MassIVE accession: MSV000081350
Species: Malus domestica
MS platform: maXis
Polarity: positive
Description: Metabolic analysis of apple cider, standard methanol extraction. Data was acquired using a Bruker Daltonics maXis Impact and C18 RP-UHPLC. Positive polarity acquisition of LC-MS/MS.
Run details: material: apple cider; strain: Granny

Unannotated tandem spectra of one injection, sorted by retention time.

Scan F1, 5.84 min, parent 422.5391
mz,intensity
131.0016,100
149.0107,87
167.0236,55
189.0078,22

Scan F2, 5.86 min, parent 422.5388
mz,intensity
131.0003,55
149.0120,100
167.0240,41
223.0501,13
352.9387,12

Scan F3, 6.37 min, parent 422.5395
mz,intensity
98.9761,37
116.9859,24
131.0013,100
149.0131,83
167.0226,39

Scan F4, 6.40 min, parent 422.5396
mz,intensity
131.0016,66
149.0110,100
167.0219,36
169.0217,17
251.9886,17

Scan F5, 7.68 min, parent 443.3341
mz,intensity
135.0014,7
175.0211,6
189.0081,5
231.0792,11
443.3352,100

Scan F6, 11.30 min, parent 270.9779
mz,intensity
104.9922,12
132.9873,14
135.0029,100
203.0528,15
205.0680,5
230.1408,9

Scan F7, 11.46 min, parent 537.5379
mz,intensity
129.9864,5
135.0017,9
281.2958,14
282.2793,100
283.2822,22
299.3061,24
300.3091,5
537.5363,5

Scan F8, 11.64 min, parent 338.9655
mz,intensity
116.9951,5
132.9888,17
135.0027,100
203.0512,24
205.0671,8

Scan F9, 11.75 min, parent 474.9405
mz,intensity
90.9780,6
132.9871,15
135.0026,100
158.9617,5
184.9800,11
203.0520,7
226.9495,7
365.1063,19
473.3440,13

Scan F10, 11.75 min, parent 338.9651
mz,intensity
132.9879,11
135.0027,100
158.9610,5
203.0533,16
205.0714,7

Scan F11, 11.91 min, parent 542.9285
mz,intensity
129.9871,7
132.9866,13
135.0026,100
136.0060,11
158.9633,5
184.9799,12
202.9867,7
226.9559,5
268.9620,7
270.9744,19
291.9766,5
294.9798,6
365.1047,12

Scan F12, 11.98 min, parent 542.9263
mz,intensity
129.9881,5
132.9869,6
135.0029,100
158.9668,5
184.9807,18
203.0531,5
226.9525,5
268.9672,6
270.9785,11
296.9985,5
365.1061,13

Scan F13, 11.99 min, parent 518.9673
mz,intensity
90.9758,6
132.9868,10
135.0033,100
156.9827,5
179.0299,10
184.9791,7
270.9796,17
315.0122,9
517.3752,7

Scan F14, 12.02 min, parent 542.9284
mz,intensity
90.9773,8
129.9868,5
132.9878,10
135.0024,100
136.0051,5
184.9793,4
202.9899,5
203.0478,5
226.9517,6
270.9767,26
365.1034,9

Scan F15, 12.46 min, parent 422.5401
mz,intensity
112.9890,18
119.0032,16
131.0018,82
134.9959,12
146.9724,9
149.0110,100
167.0231,64
217.9005,13
234.9019,12
247.9055,15
252.9083,12
280.9208,10
331.9501,12
353.9603,9
393.9712,10
413.9748,9
415.9777,11

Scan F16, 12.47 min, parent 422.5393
mz,intensity
98.9761,15
131.0011,62
149.0123,100
167.0227,54
215.9037,15
234.8970,29
247.9100,26
249.9293,14
252.9082,17
265.9157,18
273.9193,12
393.9740,12
